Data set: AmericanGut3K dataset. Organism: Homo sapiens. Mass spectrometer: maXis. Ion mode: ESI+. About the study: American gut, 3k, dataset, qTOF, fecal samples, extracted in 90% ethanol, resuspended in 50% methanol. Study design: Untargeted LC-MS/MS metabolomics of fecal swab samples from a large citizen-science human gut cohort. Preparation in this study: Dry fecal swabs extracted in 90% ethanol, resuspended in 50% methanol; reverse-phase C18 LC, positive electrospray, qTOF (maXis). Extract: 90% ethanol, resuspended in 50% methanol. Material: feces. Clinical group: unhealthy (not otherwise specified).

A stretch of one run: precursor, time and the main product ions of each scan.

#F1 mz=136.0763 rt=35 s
87.101;0.03, 91.031;0.04, 91.053;0.10, 92.057;0.04, 94.039;0.03, 109.066;0.03, 110.033;0.04, 119.047;0.35, 136.076;1.00

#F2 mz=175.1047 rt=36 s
86.953;0.07, 118.087;0.52, 129.103;1.00, 132.902;0.05, 157.096;0.05, 158.124;0.09

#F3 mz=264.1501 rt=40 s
86.095;0.34, 87.030;0.06, 101.022;0.07, 110.974;0.07, 122.075;0.06, 125.074;0.06, 131.055;0.13, 132.101;1.00, 133.105;0.15, 144.102;0.06, 181.092;0.06, 182.096;0.08, 189.010;0.08, 198.108;0.07, 200.128;0.43, 210.115;0.10, 218.136;0.08, 223.128;0.06, 228.121;0.23, 239.982;0.06, 246.134;0.52, 247.139;0.20

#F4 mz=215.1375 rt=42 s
113.057;0.03, 116.070;0.09, 117.051;0.02, 117.077;0.03, 125.068;0.02, 132.103;0.03, 142.120;0.01, 143.996;0.02, 151.119;0.04, 155.062;0.02, 160.905;0.01, 165.045;0.03, 168.042;0.02, 169.133;0.01, 193.005;0.03, 196.916;0.01, 204.017;0.02, 213.124;0.06, 215.140;1.00

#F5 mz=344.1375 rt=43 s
123.046;0.10, 136.074;0.07, 137.078;0.08, 138.053;0.06, 148.079;0.11, 160.095;0.06, 165.053;0.21, 178.084;0.06, 182.082;0.20, 184.063;0.08, 195.112;0.07, 214.085;0.08, 256.990;0.06, 260.094;0.22, 261.087;0.05, 262.110;0.05, 280.123;0.24, 298.119;0.05, 308.112;0.30, 326.121;1.00, 327.118;0.11, 344.134;0.14

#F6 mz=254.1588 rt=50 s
102.986;0.03, 110.069;0.04, 125.069;0.04, 128.071;0.03, 132.009;0.06, 137.049;0.24, 138.050;0.04, 153.065;0.05, 158.993;0.05, 167.121;0.05, 168.120;0.04, 174.997;0.04, 190.055;0.04, 192.100;0.05, 194.129;0.12, 195.111;0.84, 201.926;0.04, 213.924;0.10, 225.093;0.03, 234.044;0.07, 239.147;0.04, 254.162;1.00

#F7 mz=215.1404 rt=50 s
116.057;0.02, 117.073;0.02, 121.978;0.02, 147.117;0.03, 150.028;0.02, 151.926;0.04, 169.119;0.02, 169.137;0.03, 171.024;0.04, 186.965;0.03, 196.920;0.02, 197.130;0.02, 215.139;1.00

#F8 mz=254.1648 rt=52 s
125.070;0.07, 135.119;0.06, 136.075;0.05, 137.046;0.05, 152.075;0.09, 166.982;0.08, 167.117;0.11, 173.050;0.08, 189.053;0.05, 194.035;0.05, 194.133;0.08, 195.111;0.54, 196.116;0.05, 212.135;0.06, 213.112;0.08, 236.991;0.05, 237.121;0.06, 254.162;1.00

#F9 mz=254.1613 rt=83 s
117.054;0.04, 125.072;0.04, 126.069;0.03, 131.051;0.05, 137.044;0.20, 140.085;0.03, 144.962;0.03, 167.118;0.10, 194.129;0.10, 195.114;0.43, 196.117;0.07, 202.873;0.02, 212.141;0.02, 231.929;0.03, 234.990;0.03, 239.148;0.05, 254.163;1.00

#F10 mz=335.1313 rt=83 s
87.056;0.06, 106.052;0.05, 131.068;0.06, 136.062;0.11, 153.065;0.09, 159.026;0.05, 188.129;0.06, 200.146;0.04, 203.175;0.07, 205.068;0.08, 217.082;0.05, 230.158;0.05, 233.108;0.07, 245.087;0.08, 264.952;0.04, 294.214;0.04, 300.208;0.06, 308.164;0.04, 335.130;1.00

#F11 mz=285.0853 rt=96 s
109.104;0.11, 115.037;0.07, 133.053;0.27, 134.058;0.06, 139.110;0.05, 141.020;0.06, 146.074;0.08, 153.040;1.00, 154.040;0.09, 154.057;0.06, 186.126;0.06, 204.073;0.06, 215.108;0.10, 228.977;0.08, 230.245;0.06, 231.046;0.07, 235.083;0.08, 265.139;0.06, 265.244;0.07, 283.038;0.08, 283.073;0.05, 283.127;0.05

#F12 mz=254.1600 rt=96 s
85.027;0.03, 87.045;0.04, 152.069;0.04, 155.973;0.04, 157.078;0.04, 194.125;0.04, 194.909;0.05, 195.089;0.04, 195.112;0.56, 196.117;0.04, 212.940;0.03, 220.018;0.05, 232.943;0.06, 239.150;0.06, 254.161;1.00

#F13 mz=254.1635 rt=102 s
125.072;0.03, 131.002;0.04, 167.122;0.03, 168.118;0.05, 193.091;0.03, 194.126;0.04, 195.114;0.60, 196.108;0.03, 210.973;0.03, 220.893;0.04, 221.028;0.03, 237.135;0.03, 238.138;0.04, 254.162;1.00

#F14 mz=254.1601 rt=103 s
87.043;0.04, 122.094;0.06, 125.070;0.04, 138.104;0.04, 167.111;0.05, 191.040;0.03, 194.130;0.07, 195.001;0.03, 195.111;0.70, 196.120;0.07, 201.930;0.04, 229.936;0.06, 234.901;0.04, 236.017;0.04, 237.128;0.04, 239.154;0.09, 240.986;0.03, 254.160;1.00

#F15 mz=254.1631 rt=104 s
104.107;0.05, 122.098;0.03, 123.096;0.03, 125.067;0.03, 146.169;0.06, 154.070;0.03, 155.970;0.03, 164.117;0.04, 166.141;0.04, 167.119;0.18, 193.122;0.03, 195.112;1.00, 196.117;0.11, 207.009;0.04, 213.142;0.03, 216.937;0.03, 237.130;0.03, 254.161;0.84

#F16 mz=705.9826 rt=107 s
86.095;0.10, 170.970;0.06, 191.957;0.10, 201.081;0.08, 209.098;0.07, 247.940;0.08, 269.931;0.09, 352.016;0.07, 447.934;0.09, 497.992;0.07, 499.958;0.10, 555.424;0.06, 598.786;0.10, 602.024;0.17, 603.026;0.10, 644.011;1.00, 644.951;0.06, 645.016;0.21, 646.034;0.08, 659.963;0.08, 662.308;0.09, 705.978;0.62

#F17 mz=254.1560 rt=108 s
79.053;0.04, 113.961;0.03, 115.109;0.05, 126.076;0.06, 132.081;0.07, 137.045;0.06, 154.063;0.03, 167.057;0.05, 167.117;0.20, 193.095;0.08, 195.086;0.04, 195.114;1.00, 196.114;0.19, 212.103;0.03, 231.893;0.03, 237.130;0.02, 238.138;0.04, 248.877;0.03

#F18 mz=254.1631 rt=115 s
89.061;0.01, 121.076;0.01, 122.089;0.01, 125.073;0.05, 126.074;0.01, 136.119;0.01, 143.081;0.01, 166.099;0.01, 167.117;0.09, 170.965;0.01, 185.101;0.02, 192.128;0.02, 194.132;0.04, 195.112;0.53, 196.118;0.05, 209.129;0.01, 212.142;0.01, 213.927;0.01, 237.127;0.01, 237.224;0.02, 239.152;0.01, 254.161;1.00

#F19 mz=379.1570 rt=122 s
109.101;0.07, 152.111;0.12, 172.109;0.06, 196.097;0.06, 198.113;0.06, 199.099;0.06, 216.123;0.09, 217.104;0.08, 218.108;0.07, 227.197;0.10, 264.068;0.06, 293.003;0.09, 295.154;0.06, 296.175;0.09, 304.125;0.11, 323.160;0.07, 325.165;0.07, 343.183;0.09, 361.194;0.07, 376.246;0.07, 377.092;0.09, 379.158;1.00

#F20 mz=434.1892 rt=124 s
98.977;0.03, 116.070;0.07, 121.107;0.04, 128.088;0.03, 130.032;0.03, 150.012;0.03, 169.099;0.09, 183.034;0.03, 183.110;0.03, 194.975;0.03, 201.053;0.03, 203.065;0.03, 257.197;0.03, 262.102;0.03, 306.078;0.03, 306.132;0.05, 366.938;0.04, 394.166;0.03, 416.173;0.03, 425.152;0.03, 432.186;0.03, 434.190;1.00

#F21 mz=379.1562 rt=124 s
119.032;0.05, 121.065;0.05, 151.099;0.07, 175.040;0.07, 180.099;0.04, 182.107;0.04, 197.096;0.03, 198.110;0.04, 217.105;0.15, 219.161;0.03, 226.994;0.03, 254.986;0.03, 279.095;0.06, 295.166;0.09, 296.165;0.04, 331.217;0.03, 334.176;0.04, 338.198;0.04, 343.186;0.06, 361.192;0.05, 377.265;0.04, 379.160;1.00

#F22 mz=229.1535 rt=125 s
81.038;0.06, 84.083;0.03, 86.093;0.04, 114.094;0.03, 129.953;0.02, 143.040;0.05, 154.047;0.03, 163.029;0.03, 163.937;0.02, 175.153;0.03, 179.054;0.03, 180.018;0.03, 184.103;0.04, 185.075;0.03, 186.955;0.07, 201.076;0.03, 204.967;0.02, 205.036;0.03, 212.115;0.02, 223.026;0.03, 227.203;0.04, 229.154;1.00

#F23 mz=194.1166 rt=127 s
89.059;0.16, 106.966;0.10, 118.994;0.09, 135.045;0.13, 136.049;0.07, 146.080;0.07, 170.969;0.06, 176.087;0.06, 182.021;0.06, 194.118;1.00

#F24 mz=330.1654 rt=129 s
85.023;0.08, 116.072;0.56, 117.074;0.11, 120.085;0.16, 125.039;0.07, 144.081;0.12, 166.081;0.08, 187.108;0.16, 196.059;0.14, 198.091;0.13, 215.103;0.65, 231.096;0.25, 244.096;0.25, 264.125;0.36, 282.138;0.07, 292.118;0.40, 293.121;0.11, 310.130;1.00, 311.135;0.15, 312.128;0.10, 328.137;0.15, 330.163;0.09

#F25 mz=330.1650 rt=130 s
116.071;1.00, 117.055;0.09, 120.079;0.16, 132.081;0.32, 156.081;0.08, 161.067;0.08, 166.086;0.24, 185.127;0.12, 187.106;0.20, 198.096;0.08, 214.122;0.08, 221.037;0.09, 228.103;0.11, 231.098;0.28, 244.102;0.18, 247.125;0.09, 264.124;0.19, 292.115;0.26, 293.117;0.11, 310.127;0.81, 311.137;0.34, 328.142;0.10

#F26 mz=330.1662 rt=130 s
116.070;0.99, 120.081;0.24, 130.067;0.11, 143.057;0.10, 161.068;0.10, 168.063;0.10, 171.079;0.08, 178.088;0.09, 187.111;0.09, 203.023;0.17, 203.142;0.09, 208.086;0.10, 213.088;0.08, 215.107;0.15, 220.092;0.10, 231.099;0.38, 244.098;0.20, 264.123;0.21, 292.115;0.11, 310.127;1.00, 311.134;0.24, 330.163;0.10

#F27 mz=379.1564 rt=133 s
180.101;0.01, 199.070;0.01, 200.143;0.01, 215.133;0.02, 216.121;0.06, 217.108;0.04, 219.102;0.02, 293.153;0.05, 295.165;0.01, 323.978;0.02, 341.173;0.10, 342.174;0.02, 345.171;0.02, 355.219;0.01, 359.183;0.06, 360.025;0.01, 362.141;0.02, 376.706;0.01, 377.112;0.01, 377.194;0.10, 377.255;0.02, 379.158;1.00

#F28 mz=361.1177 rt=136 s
86.094;0.18, 99.043;0.14, 124.971;0.15, 127.025;0.12, 133.089;0.11, 148.064;0.12, 156.074;0.17, 163.072;0.12, 166.086;0.18, 232.115;0.11, 245.070;1.00, 247.108;0.24, 249.108;0.14, 251.078;0.14, 254.135;0.12, 264.883;0.12, 271.111;0.12, 274.029;0.13, 275.097;0.11, 343.113;0.16, 359.083;0.14, 361.121;0.46

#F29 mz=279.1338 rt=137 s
114.055;0.04, 116.070;0.63, 119.047;0.09, 121.064;0.11, 126.012;0.04, 133.090;0.06, 136.076;1.00, 137.080;0.06, 145.072;0.04, 156.076;0.04, 174.069;0.04, 189.053;0.07, 195.084;0.05, 207.042;0.05, 209.038;0.04, 214.113;0.05, 219.010;0.05, 219.063;0.05, 221.090;0.05, 224.082;0.04, 232.111;0.04, 279.137;0.75

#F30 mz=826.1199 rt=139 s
125.992;0.02, 146.060;0.04, 188.070;0.21, 189.079;0.03, 204.971;0.01, 205.096;0.29, 206.099;0.05, 309.957;0.01, 329.959;0.01, 336.951;0.02, 351.961;0.02, 413.981;0.03, 455.980;0.02, 457.982;0.02, 475.998;0.03, 477.989;0.03, 478.968;0.01, 540.008;0.06, 558.018;0.02, 622.029;1.00, 623.031;0.17, 624.039;0.03

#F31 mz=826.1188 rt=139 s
146.059;0.05, 170.057;0.01, 188.070;0.24, 205.098;0.28, 206.102;0.04, 267.939;0.02, 269.932;0.02, 274.931;0.01, 289.943;0.02, 329.961;0.01, 331.953;0.01, 351.963;0.01, 393.969;0.03, 413.983;0.02, 455.983;0.02, 475.989;0.02, 477.988;0.05, 540.006;0.07, 558.024;0.02, 622.027;1.00, 623.030;0.14, 624.028;0.01

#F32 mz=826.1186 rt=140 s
132.078;0.01, 146.057;0.03, 159.092;0.02, 185.952;0.01, 188.043;0.01, 188.071;0.21, 189.073;0.04, 205.097;0.29, 206.103;0.03, 287.949;0.01, 311.947;0.01, 351.962;0.01, 413.975;0.01, 455.990;0.02, 475.991;0.02, 477.990;0.02, 540.006;0.06, 558.020;0.02, 621.946;0.04, 622.030;1.00, 623.030;0.18, 624.035;0.03

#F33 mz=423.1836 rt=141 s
86.094;0.01, 158.011;0.01, 188.070;0.01, 193.091;0.01, 205.094;0.01, 261.130;0.10, 262.138;0.01, 273.078;0.01, 305.142;0.01, 321.147;0.01, 379.180;0.01, 423.184;1.00

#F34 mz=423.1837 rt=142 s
163.051;0.01, 166.096;0.01, 188.062;0.01, 193.098;0.02, 194.102;0.01, 196.061;0.01, 205.098;0.01, 245.081;0.01, 261.131;0.14, 262.135;0.02, 263.132;0.01, 303.078;0.01, 333.205;0.01, 357.812;0.01, 364.105;0.01, 378.189;0.01, 383.856;0.01, 387.174;0.01, 404.138;0.01, 420.232;0.01, 421.116;0.03, 423.183;1.00

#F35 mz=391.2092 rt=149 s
128.108;0.07, 164.103;0.08, 194.081;0.06, 196.136;0.11, 212.125;0.20, 229.154;0.08, 230.138;0.70, 231.138;0.07, 231.178;0.06, 242.103;0.09, 248.151;0.10, 271.160;0.06, 307.135;0.06, 307.170;0.22, 308.161;0.12, 309.182;0.13, 355.185;1.00, 356.185;0.10, 357.206;0.14, 373.198;0.13, 375.212;0.08, 391.209;0.75

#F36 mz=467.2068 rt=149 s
103.956;0.02, 112.842;0.01, 125.003;0.01, 130.088;0.01, 145.009;0.01, 241.121;0.02, 280.126;0.02, 285.085;0.02, 305.156;0.24, 306.161;0.04, 319.106;0.02, 323.073;0.01, 347.115;0.01, 347.159;0.02, 351.186;0.02, 388.112;0.01, 431.844;0.01, 451.200;0.01, 464.235;0.01, 465.143;0.13, 465.189;0.02, 467.210;1.00

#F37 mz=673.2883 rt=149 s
189.219;0.09, 194.129;0.07, 199.108;0.08, 217.078;0.07, 227.102;0.07, 279.049;0.07, 279.108;0.10, 349.187;0.15, 350.190;0.14, 358.136;0.08, 363.093;0.09, 372.110;0.09, 375.759;0.08, 376.817;0.14, 402.857;0.07, 443.180;0.10, 511.246;0.29, 512.237;0.08, 520.001;0.08, 533.118;0.09, 561.171;0.10, 673.291;1.00

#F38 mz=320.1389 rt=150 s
99.048;0.24, 102.054;0.17, 120.082;0.15, 130.072;0.19, 132.964;0.18, 144.082;0.21, 159.094;0.30, 188.069;0.21, 202.006;0.18, 219.135;0.25, 221.059;0.17, 229.154;0.25, 252.110;0.17, 259.068;0.20, 275.109;1.00, 275.986;0.19, 278.109;0.20, 283.122;0.18, 301.131;0.24, 302.083;0.19, 303.142;0.33, 320.140;0.99

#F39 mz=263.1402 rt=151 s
87.043;0.04, 114.099;0.04, 141.089;0.04, 146.057;0.04, 153.130;0.04, 155.124;0.09, 157.829;0.03, 162.077;0.03, 167.911;0.05, 177.020;0.04, 183.079;0.03, 189.098;0.03, 197.017;0.03, 200.960;0.04, 218.032;0.03, 219.791;0.04, 223.071;0.06, 235.084;0.04, 244.162;0.04, 259.042;0.14, 261.130;0.04, 263.139;1.00

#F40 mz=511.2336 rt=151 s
115.074;0.01, 133.065;0.01, 178.118;0.01, 183.058;0.01, 201.091;0.01, 213.094;0.01, 229.153;0.02, 231.172;0.01, 277.071;0.01, 285.069;0.01, 299.104;0.01, 301.161;0.01, 311.098;0.01, 347.167;0.01, 349.183;0.12, 350.180;0.02, 418.228;0.01, 432.760;0.01, 448.721;0.01, 467.095;0.01, 509.225;0.01, 511.238;1.00

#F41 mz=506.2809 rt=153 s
85.025;0.02, 89.058;0.17, 90.065;0.02, 91.040;0.02, 133.086;0.20, 177.089;0.01, 177.109;0.03, 178.112;0.01, 239.149;0.04, 265.176;0.01, 283.177;0.03, 285.021;0.01, 327.202;1.00, 328.204;0.15, 329.198;0.02, 330.199;0.01, 341.079;0.01, 349.185;0.07, 365.166;0.01, 369.130;0.01, 483.764;0.01, 506.280;0.29

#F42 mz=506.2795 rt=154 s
89.058;0.18, 120.082;0.03, 133.086;0.22, 134.090;0.02, 141.985;0.03, 177.109;0.08, 179.126;0.03, 216.916;0.03, 225.070;0.03, 239.145;0.04, 244.112;0.02, 274.974;0.05, 277.923;0.03, 327.201;1.00, 328.207;0.18, 349.181;0.08, 393.209;0.07, 400.063;0.03, 438.679;0.03, 487.179;0.06, 504.150;0.05, 506.280;0.27

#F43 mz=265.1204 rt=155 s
84.043;0.07, 91.051;0.08, 101.071;0.05, 116.070;0.10, 117.076;0.07, 118.081;0.06, 120.082;1.00, 129.065;0.12, 130.049;0.69, 131.068;0.05, 136.074;0.12, 139.044;0.05, 145.020;0.07, 147.074;0.16, 183.078;0.20, 187.101;0.07, 190.071;0.12, 202.134;0.06, 220.094;0.11, 236.776;0.10, 248.089;0.10, 251.077;0.06

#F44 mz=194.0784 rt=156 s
87.042;0.08, 90.056;0.09, 91.052;0.08, 107.958;0.05, 125.965;0.08, 135.049;0.16, 146.976;0.06, 160.091;0.11, 170.028;0.09, 179.055;0.07, 194.081;1.00

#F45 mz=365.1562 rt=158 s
120.012;0.02, 154.052;0.02, 163.025;0.02, 172.102;0.02, 174.023;0.02, 179.138;0.02, 187.031;0.02, 224.157;0.02, 241.064;0.02, 243.044;0.02, 251.145;0.04, 253.017;0.02, 268.063;0.02, 301.148;0.02, 305.085;0.02, 305.165;0.04, 326.000;0.02, 333.188;0.02, 346.190;0.02, 363.163;1.00, 363.271;0.02, 365.158;0.97

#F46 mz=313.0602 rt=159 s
82.029;0.03, 113.999;0.01, 125.004;0.21, 126.011;0.22, 138.019;0.30, 140.999;0.07, 144.022;0.04, 145.014;0.01, 156.021;0.11, 170.041;0.01, 184.017;0.03, 202.028;0.01, 223.068;0.04, 251.057;0.04, 255.104;0.01, 266.022;0.01, 295.050;1.00, 296.054;0.09, 297.047;0.04, 313.060;0.18

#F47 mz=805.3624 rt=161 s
89.062;0.05, 221.046;0.05, 226.068;0.04, 244.130;0.08, 289.180;0.06, 337.072;0.05, 352.805;0.05, 358.102;0.06, 369.176;0.05, 422.118;0.06, 478.428;0.04, 481.258;0.06, 584.127;0.05, 588.133;0.07, 622.906;0.06, 643.327;0.15, 645.324;0.05, 685.255;0.05, 781.328;0.08, 789.384;0.05, 802.425;0.06, 805.367;1.00

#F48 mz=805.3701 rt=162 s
285.138;0.03, 293.113;0.03, 307.059;0.03, 307.149;0.04, 345.064;0.03, 460.282;0.05, 467.192;0.03, 481.262;0.13, 521.498;0.04, 529.648;0.03, 599.297;0.05, 619.982;0.03, 621.121;0.03, 631.099;0.03, 643.320;0.05, 644.322;0.06, 661.036;0.04, 699.130;0.03, 728.132;0.03, 761.056;0.04, 803.353;0.04, 805.367;1.00

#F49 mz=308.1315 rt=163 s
117.053;0.03, 130.086;0.03, 139.050;0.09, 145.017;0.10, 157.046;0.03, 161.068;0.10, 162.035;0.04, 171.037;0.03, 181.048;0.02, 185.031;0.03, 189.047;0.07, 205.089;0.03, 207.051;0.10, 225.019;0.02, 226.102;0.03, 227.105;1.00, 247.113;0.03, 248.104;0.08, 251.084;0.04, 277.097;0.09, 290.107;0.03, 308.132;0.95

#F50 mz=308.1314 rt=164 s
97.028;0.08, 112.086;0.06, 127.049;0.07, 137.044;0.08, 156.099;0.12, 163.027;0.10, 188.067;0.05, 189.041;0.09, 201.081;0.06, 202.106;0.14, 205.091;0.19, 226.984;0.07, 227.104;0.94, 230.100;0.08, 233.052;0.06, 233.075;0.06, 251.078;0.13, 289.127;0.07, 303.180;0.06, 306.115;0.07, 306.257;0.06, 308.132;1.00

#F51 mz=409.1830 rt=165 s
86.096;0.01, 88.041;0.01, 110.072;0.01, 182.085;0.01, 208.066;0.01, 212.128;0.02, 214.954;0.01, 230.144;0.02, 249.112;0.01, 270.757;0.01, 289.699;0.01, 322.108;0.01, 327.173;0.01, 336.105;0.01, 336.203;0.01, 349.184;0.01, 362.691;0.01, 363.163;0.01, 377.021;0.01, 390.997;0.01, 407.189;0.22, 409.182;1.00

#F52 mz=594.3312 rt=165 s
89.058;0.30, 133.085;0.38, 177.113;0.24, 178.092;0.04, 221.139;0.06, 225.095;0.04, 305.146;0.03, 311.991;0.04, 327.200;0.06, 339.089;0.03, 415.175;0.05, 415.253;1.00, 416.259;0.30, 417.263;0.05, 429.238;0.10, 437.233;0.29, 481.260;0.03, 512.534;0.04, 513.215;0.03, 575.221;0.04, 577.287;0.04, 594.335;0.51

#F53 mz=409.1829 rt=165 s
120.082;0.02, 349.186;0.09, 350.195;0.03, 389.215;0.01, 407.031;0.01, 407.134;0.01, 407.188;1.00, 409.184;0.64

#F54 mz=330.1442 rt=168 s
91.038;0.06, 97.029;0.03, 99.041;0.03, 116.073;0.03, 128.020;0.03, 134.094;0.04, 161.062;0.05, 163.030;0.03, 185.163;0.06, 189.042;0.15, 205.091;0.10, 207.054;0.04, 213.160;0.05, 227.108;0.11, 249.118;0.99, 249.167;0.03, 250.124;0.06, 251.110;0.05, 266.129;0.03, 291.980;0.03, 313.116;0.07, 330.145;1.00

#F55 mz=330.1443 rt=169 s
129.096;0.04, 152.054;0.04, 159.072;0.05, 168.052;0.06, 183.075;0.10, 185.167;0.14, 201.130;0.05, 205.088;0.08, 207.059;0.07, 213.161;0.15, 227.104;0.12, 233.071;0.09, 233.150;0.05, 249.117;1.00, 250.116;0.10, 251.076;0.14, 277.094;0.04, 311.098;0.04, 313.135;0.04, 326.679;0.04, 328.128;0.04, 330.144;1.00

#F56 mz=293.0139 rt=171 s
99.042;0.07, 121.038;0.06, 122.894;0.06, 124.044;0.07, 162.063;0.12, 173.012;0.09, 179.968;0.07, 191.028;0.07, 200.108;0.07, 202.103;0.07, 235.972;0.07, 240.063;0.06, 259.020;0.09, 261.136;0.09, 279.134;0.11, 281.059;0.07, 293.016;1.00

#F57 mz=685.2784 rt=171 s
87.043;0.01, 89.059;0.13, 90.062;0.01, 133.085;0.27, 134.088;0.02, 156.011;0.09, 177.112;0.07, 221.138;0.03, 239.150;0.01, 265.167;0.01, 271.031;0.10, 272.035;0.03, 309.186;0.01, 327.202;0.02, 371.221;0.02, 397.242;0.01, 415.254;1.00, 416.259;0.21, 417.259;0.05

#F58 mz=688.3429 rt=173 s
505.309;0.02, 525.287;0.39, 526.292;0.07, 527.295;0.02, 688.344;1.00

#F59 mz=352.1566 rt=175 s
84.082;0.05, 85.027;0.18, 91.041;0.07, 130.062;0.06, 133.095;0.09, 139.055;0.07, 183.075;0.09, 189.043;0.10, 205.096;0.07, 207.051;0.08, 210.117;0.06, 227.087;0.07, 244.193;0.06, 249.125;0.09, 251.081;0.07, 263.136;0.07, 271.130;1.00, 272.125;0.06, 296.155;0.07, 333.156;0.09, 347.125;0.06, 352.158;0.95

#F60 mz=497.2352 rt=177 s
236.093;0.01, 241.000;0.01, 241.099;0.02, 255.115;0.02, 256.104;0.03, 265.110;0.01, 275.108;0.01, 278.025;0.01, 283.108;0.03, 284.091;0.01, 372.960;0.01, 387.199;0.01, 433.069;0.01, 440.212;0.01, 460.124;0.02, 477.074;0.01, 477.148;0.01, 478.144;0.02, 490.874;0.01, 495.082;0.01, 495.246;0.10, 497.235;1.00
